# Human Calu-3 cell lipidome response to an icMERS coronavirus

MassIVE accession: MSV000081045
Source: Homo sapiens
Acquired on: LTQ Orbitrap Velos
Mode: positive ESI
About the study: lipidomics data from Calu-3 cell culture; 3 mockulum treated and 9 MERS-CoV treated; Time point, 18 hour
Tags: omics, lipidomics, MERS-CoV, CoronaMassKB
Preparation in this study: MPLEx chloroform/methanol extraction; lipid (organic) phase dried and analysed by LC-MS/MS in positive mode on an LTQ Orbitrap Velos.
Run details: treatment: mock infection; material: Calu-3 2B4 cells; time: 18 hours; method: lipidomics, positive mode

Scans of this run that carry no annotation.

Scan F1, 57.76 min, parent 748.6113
m/z 183.9659 intensidad 999
m/z 184.9407 intensidad 245
m/z 186.0091 intensidad 101

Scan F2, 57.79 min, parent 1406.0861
m/z 340.3431 intensidad 121
m/z 364.3545 intensidad 439
m/z 365.2439 intensidad 226
m/z 562.6821 intensidad 166
m/z 702.0011 intensidad 111
m/z 702.6946 intensidad 548
m/z 703.6581 intensidad 999
m/z 704.6488 intensidad 520
m/z 925.9515 intensidad 217
m/z 926.9792 intensidad 303

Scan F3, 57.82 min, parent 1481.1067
m/z 720.5919 intensidad 483
m/z 721.6112 intensidad 513
m/z 734.6035 intensidad 522
m/z 735.6077 intensidad 502
m/z 746.6309 intensidad 941
m/z 747.6243 intensidad 999
m/z 748.7048 intensidad 309
m/z 749.6880 intensidad 172
m/z 760.6885 intensidad 342
m/z 761.6903 intensidad 456

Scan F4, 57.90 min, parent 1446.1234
m/z 339.2508 intensidad 44
m/z 364.2690 intensidad 55
m/z 603.5617 intensidad 788
m/z 702.6591 intensidad 209
m/z 742.8216 intensidad 20
m/z 744.5504 intensidad 999
m/z 966.8123 intensidad 142

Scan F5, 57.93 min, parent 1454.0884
m/z 364.2531 intensidad 230
m/z 389.2860 intensidad 119
m/z 392.2430 intensidad 155
m/z 561.5878 intensidad 72
m/z 611.5970 intensidad 89
m/z 702.5834 intensidad 373
m/z 734.6575 intensidad 70
m/z 751.6376 intensidad 117
m/z 752.6025 intensidad 999
m/z 974.8185 intensidad 168

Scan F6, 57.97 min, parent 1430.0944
m/z 339.2921 intensidad 211
m/z 364.2615 intensidad 208
m/z 390.3040 intensidad 435
m/z 561.5948 intensidad 108
m/z 587.6232 intensidad 156
m/z 702.6149 intensidad 638
m/z 710.6367 intensidad 55
m/z 727.9707 intensidad 119
m/z 728.6652 intensidad 999
m/z 950.8087 intensidad 414

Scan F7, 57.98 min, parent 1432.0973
m/z 339.3027 intensidad 305
m/z 364.2522 intensidad 320
m/z 390.2704 intensidad 441
m/z 702.5875 intensidad 540
m/z 703.6226 intensidad 750
m/z 728.5809 intensidad 609
m/z 729.6039 intensidad 999
m/z 730.5981 intensidad 562
m/z 951.8682 intensidad 460
m/z 952.8591 intensidad 400

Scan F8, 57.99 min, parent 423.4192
m/z 331.3904 intensidad 48
m/z 333.4109 intensidad 25
m/z 349.4066 intensidad 126
m/z 351.3951 intensidad 37
m/z 369.4154 intensidad 999

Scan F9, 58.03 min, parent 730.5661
m/z 184.0737 intensidad 421
m/z 292.2985 intensidad 21
m/z 293.3033 intensidad 56
m/z 339.2900 intensidad 648
m/z 340.2931 intensidad 999
m/z 341.2964 intensidad 583
m/z 390.2773 intensidad 96
m/z 391.2814 intensidad 161
m/z 392.2831 intensidad 94
m/z 712.5428 intensidad 25

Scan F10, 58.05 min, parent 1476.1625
m/z 716.7993 intensidad 62
m/z 730.7087 intensidad 303
m/z 732.7618 intensidad 556
m/z 744.6989 intensidad 999
m/z 745.8685 intensidad 70
m/z 746.9277 intensidad 223
m/z 772.8536 intensidad 111
m/z 927.8118 intensidad 99
m/z 995.8383 intensidad 85
m/z 996.7832 intensidad 112

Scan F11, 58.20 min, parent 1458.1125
m/z 390.2522 intensidad 438
m/z 391.3235 intensidad 227
m/z 392.3274 intensidad 200
m/z 728.6351 intensidad 617
m/z 729.6437 intensidad 999
m/z 730.6984 intensidad 520
m/z 753.7147 intensidad 271
m/z 754.6438 intensidad 247
m/z 977.9360 intensidad 235
m/z 978.8804 intensidad 280

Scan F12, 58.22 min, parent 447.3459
m/z 99.0401 intensidad 189
m/z 141.0416 intensidad 815
m/z 148.9524 intensidad 74
m/z 288.0493 intensidad 57
m/z 289.1225 intensidad 999
m/z 294.3568 intensidad 59
m/z 307.1662 intensidad 366
m/z 429.4703 intensidad 36
m/z 430.9275 intensidad 58

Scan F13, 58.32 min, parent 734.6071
m/z 184.0174 intensidad 999
m/z 294.2830 intensidad 848
m/z 294.9741 intensidad 25
m/z 296.3199 intensidad 48
m/z 448.3637 intensidad 50
m/z 691.5801 intensidad 21
m/z 734.6019 intensidad 818

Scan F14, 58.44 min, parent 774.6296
m/z 183.9964 intensidad 999
m/z 184.9770 intensidad 211
m/z 186.0087 intensidad 57
m/z 414.2938 intensidad 64
m/z 481.3082 intensidad 34
m/z 633.5778 intensidad 128
m/z 651.5892 intensidad 65
m/z 731.5388 intensidad 789

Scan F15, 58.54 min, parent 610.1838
m/z 149.0452 intensidad 147
m/z 221.0848 intensidad 300
m/z 239.0955 intensidad 96
m/z 266.9996 intensidad 101
m/z 281.0517 intensidad 192
m/z 285.0102 intensidad 218
m/z 299.0623 intensidad 151
m/z 355.0708 intensidad 999
m/z 400.9855 intensidad 145
m/z 415.0378 intensidad 105

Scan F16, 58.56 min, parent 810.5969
m/z 146.9820 intensidad 701
m/z 184.0737 intensidad 322
m/z 467.2546 intensidad 35
m/z 605.5517 intensidad 391
m/z 627.5330 intensidad 999
m/z 751.5255 intensidad 713
m/z 810.5995 intensidad 483

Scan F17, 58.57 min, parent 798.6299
m/z 183.9939 intensidad 999
m/z 184.9947 intensidad 142
m/z 185.9748 intensidad 23
m/z 656.6406 intensidad 45
m/z 657.6540 intensidad 100

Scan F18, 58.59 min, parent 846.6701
m/z 183.9668 intensidad 255
m/z 660.6674 intensidad 97
m/z 661.6661 intensidad 450
m/z 663.7283 intensidad 32
m/z 705.7262 intensidad 63
m/z 723.3911 intensidad 25
m/z 786.5295 intensidad 113
m/z 787.5774 intensidad 855
m/z 788.7372 intensidad 999
m/z 828.7557 intensidad 37

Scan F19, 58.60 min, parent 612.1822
m/z 149.0452 intensidad 212
m/z 221.0847 intensidad 330
m/z 223.0812 intensidad 132
m/z 281.0516 intensidad 169
m/z 285.0101 intensidad 203
m/z 287.0069 intensidad 158
m/z 355.0708 intensidad 641
m/z 356.0711 intensidad 392
m/z 357.0683 intensidad 999
m/z 402.9828 intensidad 187

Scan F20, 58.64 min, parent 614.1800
m/z 223.0271 intensidad 43
m/z 283.1586 intensidad 46
m/z 355.1175 intensidad 198
m/z 356.0972 intensidad 246
m/z 357.1220 intensidad 999
m/z 358.1165 intensidad 467
m/z 359.1105 intensidad 690
m/z 373.2086 intensidad 56
m/z 581.1903 intensidad 101
m/z 597.0825 intensidad 78

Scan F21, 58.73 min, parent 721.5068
m/z 183.9817 intensidad 999
m/z 185.0753 intensidad 185
m/z 186.0443 intensidad 25
m/z 483.5735 intensidad 24
m/z 579.6730 intensidad 31
m/z 580.6839 intensidad 118
m/z 581.6825 intensidad 313
m/z 663.5681 intensidad 111

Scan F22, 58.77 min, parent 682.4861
m/z 171.0065 intensidad 143
m/z 208.1694 intensidad 129
m/z 442.3718 intensidad 263
m/z 502.6791 intensidad 130
m/z 537.6102 intensidad 232
m/z 562.6899 intensidad 202
m/z 626.6950 intensidad 281
m/z 664.8679 intensidad 513
m/z 665.6794 intensidad 999
m/z 673.6974 intensidad 182

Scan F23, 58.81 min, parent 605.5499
m/z 135.0742 intensidad 19
m/z 137.0911 intensidad 15
m/z 151.0873 intensidad 17
m/z 247.1585 intensidad 53
m/z 249.2231 intensidad 16
m/z 265.1834 intensidad 274
m/z 267.1951 intensidad 101
m/z 321.2663 intensidad 57
m/z 531.6063 intensidad 51
m/z 605.5466 intensidad 999

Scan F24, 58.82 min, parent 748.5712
m/z 184.0014 intensidad 149
m/z 185.0023 intensidad 30
m/z 605.6835 intensidad 83
m/z 606.6674 intensidad 134
m/z 607.6140 intensidad 999

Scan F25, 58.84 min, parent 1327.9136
m/z 495.3126 intensidad 262
m/z 496.2708 intensidad 310
m/z 551.3525 intensidad 219
m/z 552.3813 intensidad 270
m/z 607.4548 intensidad 235
m/z 608.4578 intensidad 326
m/z 609.5004 intensidad 149
m/z 663.4798 intensidad 616
m/z 664.4890 intensidad 999
m/z 665.5613 intensidad 570

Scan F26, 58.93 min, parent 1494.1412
m/z 605.6730 intensidad 560
m/z 606.6133 intensidad 999
m/z 607.7458 intensidad 474
m/z 706.6489 intensidad 120
m/z 734.7416 intensidad 54
m/z 746.6698 intensidad 705
m/z 747.7343 intensidad 728
m/z 748.6384 intensidad 432
m/z 772.6989 intensidad 66
m/z 788.8215 intensidad 78

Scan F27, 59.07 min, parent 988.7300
m/z 325.3526 intensidad 170
m/z 646.8533 intensidad 709
m/z 663.7336 intensidad 146
m/z 664.9193 intensidad 236
m/z 673.7010 intensidad 146
m/z 809.6957 intensidad 142
m/z 859.8362 intensidad 242
m/z 941.4549 intensidad 290
m/z 953.8927 intensidad 199
m/z 970.8811 intensidad 999

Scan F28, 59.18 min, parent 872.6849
m/z 184.1344 intensidad 76
m/z 309.2433 intensidad 534
m/z 687.6830 intensidad 572
m/z 731.6990 intensidad 236
m/z 771.5234 intensidad 71
m/z 790.7443 intensidad 244
m/z 812.6320 intensidad 71
m/z 813.7680 intensidad 247
m/z 814.7555 intensidad 999
m/z 854.7946 intensidad 166

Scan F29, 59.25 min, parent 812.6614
m/z 184.0034 intensidad 118
m/z 627.6544 intensidad 47
m/z 628.6489 intensidad 151
m/z 629.6382 intensidad 62
m/z 751.6744 intensidad 100
m/z 752.6340 intensidad 999
m/z 753.5880 intensidad 391

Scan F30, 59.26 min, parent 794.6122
m/z 146.9821 intensidad 93
m/z 164.0087 intensidad 226
m/z 184.0737 intensidad 999
m/z 589.5561 intensidad 147
m/z 611.5390 intensidad 108
m/z 631.5669 intensidad 157
m/z 653.5488 intensidad 313
m/z 735.5306 intensidad 534
m/z 751.5253 intensidad 128
m/z 794.6033 intensidad 165

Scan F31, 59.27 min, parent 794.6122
m/z 184.0003 intensidad 136
m/z 611.6677 intensidad 33
m/z 614.6819 intensidad 66
m/z 632.7010 intensidad 30
m/z 639.6854 intensidad 57
m/z 653.6292 intensidad 267
m/z 671.7373 intensidad 21
m/z 734.8149 intensidad 61
m/z 735.6140 intensidad 999
m/z 751.6116 intensidad 330

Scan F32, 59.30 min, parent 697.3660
m/z 305.2602 intensidad 182
m/z 323.2523 intensidad 999
m/z 339.9907 intensidad 296
m/z 677.8763 intensidad 28
m/z 678.9169 intensidad 81
m/z 679.8365 intensidad 171
m/z 680.4438 intensidad 615

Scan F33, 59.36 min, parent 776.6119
m/z 183.9941 intensidad 533
m/z 385.2888 intensidad 160
m/z 392.3081 intensidad 460
m/z 414.2703 intensidad 83
m/z 591.6198 intensidad 362
m/z 635.6470 intensidad 258
m/z 653.6063 intensidad 72
m/z 732.7507 intensidad 71
m/z 733.5645 intensidad 999
m/z 758.5933 intensidad 76

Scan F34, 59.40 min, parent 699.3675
m/z 211.2709 intensidad 42
m/z 306.3556 intensidad 38
m/z 323.3746 intensidad 709
m/z 325.3987 intensidad 376
m/z 340.0783 intensidad 64
m/z 341.0255 intensidad 94
m/z 342.1097 intensidad 222
m/z 680.5162 intensidad 56
m/z 682.2993 intensidad 999

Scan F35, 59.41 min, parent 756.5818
m/z 146.9821 intensidad 68
m/z 184.0738 intensidad 97
m/z 363.2904 intensidad 564
m/z 364.2933 intensidad 999
m/z 365.2965 intensidad 637
m/z 392.2936 intensidad 113
m/z 393.2967 intensidad 176
m/z 394.2993 intensidad 93
m/z 551.5450 intensidad 64
m/z 697.5172 intensidad 162

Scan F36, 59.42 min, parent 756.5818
m/z 363.3100 intensidad 176
m/z 364.2856 intensidad 337
m/z 365.2730 intensidad 262
m/z 392.3271 intensidad 685
m/z 393.2883 intensidad 999
m/z 394.2804 intensidad 512
m/z 615.5907 intensidad 132
m/z 697.5516 intensidad 317
m/z 737.6555 intensidad 70
m/z 738.6402 intensidad 295

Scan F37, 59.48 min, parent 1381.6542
m/z 476.1786 intensidad 194
m/z 504.4269 intensidad 179
m/z 567.8464 intensidad 224
m/z 796.7821 intensidad 160
m/z 814.7271 intensidad 999
m/z 815.7343 intensidad 929
m/z 992.4568 intensidad 276
m/z 1015.5441 intensidad 158
m/z 1364.1201 intensidad 231
m/z 1365.3577 intensidad 209

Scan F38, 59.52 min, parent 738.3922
m/z 163.9329 intensidad 29
m/z 294.3282 intensidad 120
m/z 295.3446 intensidad 99
m/z 378.3109 intensidad 58
m/z 400.3438 intensidad 64
m/z 414.3841 intensidad 29
m/z 575.6506 intensidad 30
m/z 597.5695 intensidad 53
m/z 695.5978 intensidad 999
m/z 720.7762 intensidad 32

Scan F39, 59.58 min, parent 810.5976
m/z 146.9821 intensidad 999
m/z 184.0737 intensidad 552
m/z 265.2528 intensidad 25
m/z 467.2545 intensidad 61
m/z 469.2693 intensidad 22
m/z 605.5516 intensidad 529
m/z 627.5329 intensidad 753
m/z 751.5248 intensidad 194
m/z 810.6000 intensidad 69

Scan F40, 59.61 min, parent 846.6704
m/z 184.0062 intensidad 57
m/z 660.7776 intensidad 56
m/z 661.7016 intensidad 999
m/z 705.6220 intensidad 294
m/z 787.6655 intensidad 145
m/z 788.6967 intensidad 190
m/z 803.6362 intensidad 101

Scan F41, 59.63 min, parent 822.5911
m/z 125.0000 intensidad 34
m/z 184.0736 intensidad 999
m/z 203.1798 intensidad 24
m/z 321.3155 intensidad 24
m/z 395.3525 intensidad 102
m/z 681.5828 intensidad 108

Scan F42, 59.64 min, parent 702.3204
m/z 339.3204 intensidad 249
m/z 364.2917 intensidad 999
m/z 392.3153 intensidad 37
m/z 684.6188 intensidad 146
m/z 702.3179 intensidad 83

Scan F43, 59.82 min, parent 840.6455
m/z 183.9708 intensidad 919
m/z 184.9196 intensidad 39
m/z 207.9177 intensidad 38
m/z 633.6115 intensidad 50
m/z 655.5726 intensidad 999
m/z 742.7327 intensidad 31
m/z 753.5724 intensidad 50
m/z 780.7570 intensidad 32
m/z 781.6057 intensidad 118
m/z 840.6495 intensidad 86

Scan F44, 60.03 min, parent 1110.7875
m/z 606.7437 intensidad 176
m/z 624.7403 intensidad 999
m/z 786.6201 intensidad 182
m/z 947.9597 intensidad 37
m/z 948.8939 intensidad 275
m/z 1092.8406 intensidad 35

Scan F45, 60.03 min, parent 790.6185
m/z 125.0004 intensidad 23
m/z 146.9822 intensidad 72
m/z 184.0739 intensidad 999
m/z 185.0774 intensidad 175
m/z 186.0780 intensidad 165
m/z 187.0813 intensidad 22
m/z 387.2900 intensidad 40
m/z 668.5973 intensidad 55
m/z 733.5157 intensidad 61

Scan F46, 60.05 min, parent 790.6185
m/z 183.9942 intensidad 158
m/z 361.2701 intensidad 60
m/z 387.2961 intensidad 364
m/z 406.3137 intensidad 999
m/z 432.3307 intensidad 347
m/z 606.6901 intensidad 66
m/z 607.6209 intensidad 280
m/z 651.6061 intensidad 97
m/z 733.5768 intensidad 91
m/z 774.6426 intensidad 180

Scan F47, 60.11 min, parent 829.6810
m/z 184.0196 intensidad 999
m/z 630.7057 intensidad 80
m/z 644.7412 intensidad 55
m/z 666.8212 intensidad 56
m/z 667.7625 intensidad 196
m/z 688.7072 intensidad 35
m/z 769.7358 intensidad 25
m/z 770.7063 intensidad 44
m/z 786.7312 intensidad 143
m/z 811.7466 intensidad 350

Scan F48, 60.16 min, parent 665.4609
m/z 309.2798 intensidad 48
m/z 311.2952 intensidad 51
m/z 496.2708 intensidad 138
m/z 497.2727 intensidad 187
m/z 551.3301 intensidad 48
m/z 552.3334 intensidad 463
m/z 553.3364 intensidad 999
m/z 608.3963 intensidad 73
m/z 609.3987 intensidad 372
m/z 665.4556 intensidad 45

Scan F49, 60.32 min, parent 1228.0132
m/z 580.8209 intensidad 285
m/z 760.6187 intensidad 440
m/z 761.7687 intensidad 234
m/z 827.6956 intensidad 333
m/z 841.3528 intensidad 304
m/z 861.7385 intensidad 256
m/z 899.8157 intensidad 284
m/z 1154.1434 intensidad 292
m/z 1209.1477 intensidad 231
m/z 1228.0170 intensidad 999

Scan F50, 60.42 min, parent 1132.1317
m/z 282.2647 intensidad 104
m/z 468.5373 intensidad 296
m/z 469.6749 intensidad 123
m/z 565.6352 intensidad 516
m/z 566.6494 intensidad 999
m/z 567.6746 intensidad 590
m/z 685.6271 intensidad 78
m/z 761.6992 intensidad 240
m/z 762.7325 intensidad 228
m/z 970.7079 intensidad 114

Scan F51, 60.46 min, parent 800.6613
m/z 184.0094 intensidad 999
m/z 185.0120 intensidad 167
m/z 186.0151 intensidad 34
m/z 659.6420 intensidad 123
m/z 757.5974 intensidad 57
m/z 782.7994 intensidad 48

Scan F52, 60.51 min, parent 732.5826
m/z 184.0736 intensidad 999
m/z 339.2898 intensidad 301
m/z 340.2932 intensidad 485
m/z 341.2962 intensidad 290
m/z 364.2617 intensidad 71
m/z 365.2651 intensidad 96
m/z 367.3215 intensidad 376
m/z 368.3247 intensidad 701
m/z 369.3275 intensidad 482
m/z 393.2967 intensidad 71

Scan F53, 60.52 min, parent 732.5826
m/z 340.3454 intensidad 193
m/z 364.3130 intensidad 748
m/z 365.3160 intensidad 999
m/z 366.2994 intensidad 490
m/z 368.3714 intensidad 308
m/z 369.3696 intensidad 187
m/z 392.3535 intensidad 550
m/z 393.3376 intensidad 849
m/z 394.3298 intensidad 486
m/z 714.6729 intensidad 509

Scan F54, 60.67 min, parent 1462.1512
m/z 716.4174 intensidad 112
m/z 717.7911 intensidad 160
m/z 730.7601 intensidad 292
m/z 731.6396 intensidad 999
m/z 732.9457 intensidad 225
m/z 873.6064 intensidad 250
m/z 875.4093 intensidad 130
m/z 930.2968 intensidad 117
m/z 955.8279 intensidad 114
m/z 981.9497 intensidad 197

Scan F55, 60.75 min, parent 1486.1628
m/z 390.6604 intensidad 271
m/z 392.3018 intensidad 373
m/z 589.4940 intensidad 273
m/z 730.6884 intensidad 999
m/z 738.7850 intensidad 128
m/z 751.7116 intensidad 187
m/z 755.7695 intensidad 186
m/z 756.6557 intensidad 447
m/z 1007.2039 intensidad 284
m/z 1468.2117 intensidad 179

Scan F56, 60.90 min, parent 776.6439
m/z 183.9855 intensidad 999
m/z 184.9513 intensidad 197
m/z 185.9517 intensidad 68
m/z 652.6157 intensidad 152
m/z 776.6454 intensidad 37

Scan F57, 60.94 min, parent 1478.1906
m/z 706.7526 intensidad 999
m/z 720.8402 intensidad 217
m/z 732.7647 intensidad 261
m/z 746.7537 intensidad 322
m/z 748.8590 intensidad 329
m/z 772.8702 intensidad 642
m/z 774.7658 intensidad 241
m/z 786.5734 intensidad 216
m/z 896.7239 intensidad 260
m/z 1419.1353 intensidad 214

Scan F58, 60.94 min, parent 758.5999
m/z 184.0738 intensidad 999
m/z 339.2899 intensidad 133
m/z 340.2934 intensidad 184
m/z 341.2966 intensidad 101
m/z 367.3218 intensidad 117
m/z 368.3249 intensidad 204
m/z 369.3279 intensidad 137
m/z 391.2808 intensidad 41
m/z 419.3124 intensidad 28
m/z 617.5884 intensidad 46

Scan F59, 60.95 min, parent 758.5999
m/z 183.9950 intensidad 437
m/z 368.3333 intensidad 244
m/z 390.3019 intensidad 643
m/z 391.2972 intensidad 999
m/z 392.3018 intensidad 490
m/z 418.3430 intensidad 512
m/z 419.3276 intensidad 870
m/z 420.3200 intensidad 579
m/z 617.6206 intensidad 808
m/z 740.6359 intensidad 533

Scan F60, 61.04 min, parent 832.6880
m/z 183.9843 intensidad 226
m/z 418.3093 intensidad 164
m/z 446.3739 intensidad 91
m/z 447.3911 intensidad 118
m/z 633.6623 intensidad 229
m/z 647.7424 intensidad 169
m/z 691.6700 intensidad 999
m/z 773.5605 intensidad 120
m/z 789.5734 intensidad 93
m/z 814.7637 intensidad 110

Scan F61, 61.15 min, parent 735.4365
m/z 183.9571 intensidad 731
m/z 321.9720 intensidad 268
m/z 361.3434 intensidad 356
m/z 379.3387 intensidad 999
m/z 589.5610 intensidad 156
m/z 592.6255 intensidad 139
m/z 593.6230 intensidad 427
m/z 594.6192 intensidad 347
m/z 611.5827 intensidad 281
m/z 718.4067 intensidad 338

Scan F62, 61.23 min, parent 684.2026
m/z 149.0451 intensidad 307
m/z 221.0848 intensidad 448
m/z 225.0435 intensidad 284
m/z 281.0517 intensidad 192
m/z 285.0103 intensidad 213
m/z 341.0184 intensidad 999
m/z 355.0708 intensidad 604
m/z 359.0293 intensidad 785
m/z 400.9856 intensidad 159
m/z 429.0894 intensidad 290

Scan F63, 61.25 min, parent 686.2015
m/z 149.0452 intensidad 950
m/z 221.0848 intensidad 764
m/z 225.0437 intensidad 622
m/z 285.0103 intensidad 444
m/z 341.0183 intensidad 893
m/z 342.0188 intensidad 580
m/z 343.0165 intensidad 999
m/z 359.0295 intensidad 736
m/z 360.0298 intensidad 421
m/z 361.0270 intensidad 848

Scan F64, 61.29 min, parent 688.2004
m/z 149.0451 intensidad 406
m/z 221.0846 intensidad 417
m/z 343.0159 intensidad 999
m/z 344.0154 intensidad 437
m/z 345.0141 intensidad 424
m/z 357.0684 intensidad 681
m/z 361.0266 intensidad 816
m/z 362.0273 intensidad 348
m/z 363.0253 intensidad 374
m/z 431.0880 intensidad 370

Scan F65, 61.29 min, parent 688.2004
m/z 343.0497 intensidad 133
m/z 345.0509 intensidad 78
m/z 357.1006 intensidad 234
m/z 358.0912 intensidad 110
m/z 359.1825 intensidad 96
m/z 429.1501 intensidad 157
m/z 430.1497 intensidad 243
m/z 431.1598 intensidad 999
m/z 432.1301 intensidad 534
m/z 433.1331 intensidad 800

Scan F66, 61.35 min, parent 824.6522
m/z 125.0001 intensidad 32
m/z 184.0738 intensidad 999
m/z 824.6599 intensidad 507

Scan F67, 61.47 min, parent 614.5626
m/z 112.9775 intensidad 52
m/z 235.2986 intensidad 53
m/z 264.2685 intensidad 331
m/z 309.2776 intensidad 53
m/z 355.0140 intensidad 57
m/z 357.0661 intensidad 74
m/z 377.0672 intensidad 58
m/z 396.1248 intensidad 60
m/z 508.4958 intensidad 70
m/z 614.5591 intensidad 999

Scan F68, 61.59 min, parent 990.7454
m/z 258.0987 intensidad 144
m/z 352.1972 intensidad 143
m/z 407.2837 intensidad 261
m/z 648.8933 intensidad 475
m/z 706.5294 intensidad 159
m/z 810.7844 intensidad 372
m/z 828.5920 intensidad 442
m/z 931.7810 intensidad 134
m/z 944.9324 intensidad 134
m/z 972.8182 intensidad 999

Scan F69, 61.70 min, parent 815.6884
m/z 184.0174 intensidad 999
m/z 185.0102 intensidad 262
m/z 186.0225 intensidad 77
m/z 630.6746 intensidad 31
m/z 797.7842 intensidad 251

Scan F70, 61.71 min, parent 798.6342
m/z 184.0472 intensidad 190
m/z 616.8712 intensidad 108
m/z 617.7805 intensidad 448
m/z 618.7514 intensidad 155
m/z 619.7623 intensidad 47
m/z 635.7667 intensidad 209
m/z 636.7495 intensidad 65
m/z 737.8846 intensidad 115
m/z 738.6980 intensidad 999
m/z 739.6360 intensidad 308

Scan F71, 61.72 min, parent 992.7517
m/z 635.6640 intensidad 819
m/z 649.7899 intensidad 333
m/z 650.8613 intensidad 649
m/z 810.7948 intensidad 428
m/z 851.6507 intensidad 332
m/z 932.7443 intensidad 372
m/z 933.7614 intensidad 540
m/z 967.4524 intensidad 375
m/z 974.6578 intensidad 999
m/z 975.7485 intensidad 642

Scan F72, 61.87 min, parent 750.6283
m/z 184.0736 intensidad 999
m/z 185.0772 intensidad 245
m/z 186.0779 intensidad 112
m/z 626.5850 intensidad 113

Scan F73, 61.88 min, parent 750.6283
m/z 183.9891 intensidad 999
m/z 184.9642 intensidad 258
m/z 185.9669 intensidad 86
m/z 364.2872 intensidad 29
m/z 626.6321 intensidad 143

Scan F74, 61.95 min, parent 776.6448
m/z 183.9903 intensidad 999
m/z 184.9825 intensidad 238
m/z 185.9960 intensidad 68
m/z 635.6398 intensidad 39
m/z 652.6797 intensidad 108

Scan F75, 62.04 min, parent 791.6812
m/z 184.0033 intensidad 999
m/z 184.9967 intensidad 189
m/z 186.0189 intensidad 65
m/z 605.6473 intensidad 50
m/z 606.6307 intensidad 490
m/z 773.7546 intensidad 56

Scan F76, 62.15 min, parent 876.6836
m/z 183.9468 intensidad 999
m/z 564.4363 intensidad 55
m/z 691.7540 intensidad 27
m/z 693.7051 intensidad 32
m/z 735.6866 intensidad 495
m/z 794.7213 intensidad 42
m/z 816.7001 intensidad 70
m/z 817.7429 intensidad 51
m/z 858.8233 intensidad 22

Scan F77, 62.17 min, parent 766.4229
m/z 184.0282 intensidad 141
m/z 406.3692 intensidad 61
m/z 625.6161 intensidad 269
m/z 641.7112 intensidad 72
m/z 643.7336 intensidad 50
m/z 668.5962 intensidad 242
m/z 706.8581 intensidad 37
m/z 707.6422 intensidad 599
m/z 723.6434 intensidad 999
m/z 749.7106 intensidad 57

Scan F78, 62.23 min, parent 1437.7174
m/z 370.4382 intensidad 999
m/z 675.8831 intensidad 459
m/z 722.2708 intensidad 342
m/z 786.5022 intensidad 298
m/z 794.6721 intensidad 177
m/z 802.0637 intensidad 224
m/z 821.5808 intensidad 184
m/z 826.6447 intensidad 192
m/z 1295.7832 intensidad 272
m/z 1361.4604 intensidad 179

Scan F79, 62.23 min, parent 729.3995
m/z 334.4165 intensidad 190
m/z 335.3732 intensidad 292
m/z 352.3752 intensidad 664
m/z 353.4287 intensidad 529
m/z 390.4571 intensidad 443
m/z 391.3425 intensidad 600
m/z 392.3347 intensidad 320
m/z 393.3590 intensidad 225
m/z 711.8633 intensidad 999
m/z 712.5947 intensidad 861

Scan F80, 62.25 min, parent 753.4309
m/z 120.9663 intensidad 114
m/z 146.9821 intensidad 679
m/z 164.0087 intensidad 142
m/z 307.2991 intensidad 54
m/z 606.6185 intensidad 127
m/z 607.6229 intensidad 98
m/z 628.6011 intensidad 999
m/z 629.6049 intensidad 669
m/z 709.5168 intensidad 62
m/z 710.5182 intensidad 136

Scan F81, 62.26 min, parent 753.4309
m/z 361.3673 intensidad 52
m/z 362.3304 intensidad 62
m/z 392.3035 intensidad 262
m/z 393.3224 intensidad 196
m/z 612.6445 intensidad 75
m/z 628.6602 intensidad 999
m/z 629.6706 intensidad 679
m/z 709.5877 intensidad 207
m/z 710.5831 intensidad 185
m/z 735.6488 intensidad 100

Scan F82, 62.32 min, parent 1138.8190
m/z 634.7501 intensidad 221
m/z 652.7322 intensidad 999
m/z 814.7084 intensidad 167
m/z 976.7614 intensidad 326
m/z 1120.9453 intensidad 30

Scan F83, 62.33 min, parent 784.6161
m/z 95.0854 intensidad 52
m/z 146.9821 intensidad 198
m/z 184.0737 intensidad 999
m/z 363.2902 intensidad 84
m/z 364.2934 intensidad 162
m/z 365.2966 intensidad 84
m/z 391.3216 intensidad 92
m/z 392.3248 intensidad 150
m/z 393.3278 intensidad 93
m/z 725.5510 intensidad 49

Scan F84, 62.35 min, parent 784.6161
m/z 392.3569 intensidad 870
m/z 393.3493 intensidad 925
m/z 394.3343 intensidad 411
m/z 420.3509 intensidad 512
m/z 421.3584 intensidad 880
m/z 422.3645 intensidad 481
m/z 643.6693 intensidad 999
m/z 724.6649 intensidad 351
m/z 725.6201 intensidad 708
m/z 766.6873 intensidad 430

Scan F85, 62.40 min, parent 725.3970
m/z 333.3623 intensidad 311
m/z 340.0617 intensidad 246
m/z 351.3714 intensidad 999
m/z 364.4037 intensidad 25
m/z 365.2529 intensidad 26
m/z 666.7665 intensidad 23
m/z 707.1574 intensidad 78
m/z 708.3038 intensidad 449

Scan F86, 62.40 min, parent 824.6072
m/z 125.0001 intensidad 31
m/z 184.0737 intensidad 999
m/z 203.1800 intensidad 20
m/z 397.3683 intensidad 117
m/z 683.5993 intensidad 114

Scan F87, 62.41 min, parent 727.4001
m/z 333.4101 intensidad 352
m/z 335.1498 intensidad 184
m/z 340.0358 intensidad 222
m/z 341.1824 intensidad 136
m/z 342.0554 intensidad 233
m/z 351.4059 intensidad 999
m/z 366.3334 intensidad 115
m/z 668.5820 intensidad 442
m/z 709.8135 intensidad 510
m/z 710.5793 intensidad 942

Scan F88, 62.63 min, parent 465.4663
m/z 391.4776 intensidad 164
m/z 393.4532 intensidad 35
m/z 411.4886 intensidad 999
m/z 412.1236 intensidad 24

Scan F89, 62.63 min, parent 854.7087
m/z 120.9659 intensidad 46
m/z 124.9996 intensidad 70
m/z 146.9822 intensidad 39
m/z 164.0084 intensidad 25
m/z 184.0736 intensidad 999
m/z 185.0772 intensidad 98
m/z 186.0782 intensidad 61
m/z 207.9988 intensidad 25
m/z 670.6106 intensidad 35
m/z 671.6140 intensidad 239

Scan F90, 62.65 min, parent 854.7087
m/z 183.9708 intensidad 91
m/z 655.5575 intensidad 213
m/z 674.6588 intensidad 89
m/z 713.6236 intensidad 169
m/z 794.5850 intensidad 67
m/z 795.7109 intensidad 999
m/z 796.6844 intensidad 98
m/z 811.5668 intensidad 220
m/z 836.8270 intensidad 274
m/z 854.7161 intensidad 507

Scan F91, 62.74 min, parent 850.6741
m/z 125.0000 intensidad 8
m/z 184.0738 intensidad 299
m/z 850.6754 intensidad 999

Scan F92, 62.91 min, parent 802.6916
m/z 184.0274 intensidad 999
m/z 185.0056 intensidad 110
m/z 661.7709 intensidad 55
m/z 783.7933 intensidad 23
m/z 784.8011 intensidad 126

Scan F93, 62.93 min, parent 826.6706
m/z 183.9582 intensidad 999
m/z 184.9894 intensidad 22
m/z 627.5878 intensidad 200
m/z 641.6787 intensidad 26
m/z 664.7202 intensidad 38
m/z 684.6816 intensidad 27
m/z 685.6475 intensidad 702
m/z 725.5584 intensidad 32
m/z 766.5997 intensidad 35
m/z 767.6149 intensidad 45

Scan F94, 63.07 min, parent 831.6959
m/z 125.0000 intensidad 35
m/z 184.0737 intensidad 999
m/z 185.0773 intensidad 109
m/z 350.3791 intensidad 20
m/z 385.2745 intensidad 138
m/z 448.3557 intensidad 37

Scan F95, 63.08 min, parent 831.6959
m/z 183.9841 intensidad 180
m/z 184.9717 intensidad 24
m/z 385.2642 intensidad 240
m/z 448.3640 intensidad 999
m/z 691.5790 intensidad 30
m/z 789.6452 intensidad 37
m/z 814.7053 intensidad 203

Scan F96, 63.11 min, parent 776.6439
m/z 125.0000 intensidad 22
m/z 184.0737 intensidad 999
m/z 185.0772 intensidad 208
m/z 186.0780 intensidad 75
m/z 652.6021 intensidad 22
m/z 776.6431 intensidad 68

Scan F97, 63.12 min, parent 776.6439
m/z 183.9652 intensidad 999
m/z 184.9553 intensidad 239
m/z 185.9748 intensidad 62
m/z 392.2907 intensidad 49
m/z 591.5632 intensidad 27
m/z 652.6425 intensidad 80

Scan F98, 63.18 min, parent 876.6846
m/z 183.9782 intensidad 999
m/z 564.5385 intensidad 24
m/z 690.8237 intensidad 28
m/z 691.7365 intensidad 148
m/z 693.7451 intensidad 33
m/z 735.6897 intensidad 331
m/z 794.7748 intensidad 23
m/z 816.6809 intensidad 94
m/z 817.6597 intensidad 77
m/z 858.8316 intensidad 23

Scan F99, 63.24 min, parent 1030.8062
m/z 404.3846 intensidad 380
m/z 426.4534 intensidad 448
m/z 428.3817 intensidad 999
m/z 651.5869 intensidad 296
m/z 723.6979 intensidad 757
m/z 725.6339 intensidad 532
m/z 868.8614 intensidad 473
m/z 957.2576 intensidad 312
m/z 993.7338 intensidad 337
m/z 1012.9838 intensidad 739

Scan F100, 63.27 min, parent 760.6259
m/z 183.9982 intensidad 493
m/z 364.2659 intensidad 212
m/z 365.2581 intensidad 269
m/z 392.3143 intensidad 229
m/z 393.3002 intensidad 327
m/z 420.3526 intensidad 338
m/z 421.3177 intensidad 515
m/z 422.3257 intensidad 273
m/z 619.6221 intensidad 999
m/z 742.6636 intensidad 274
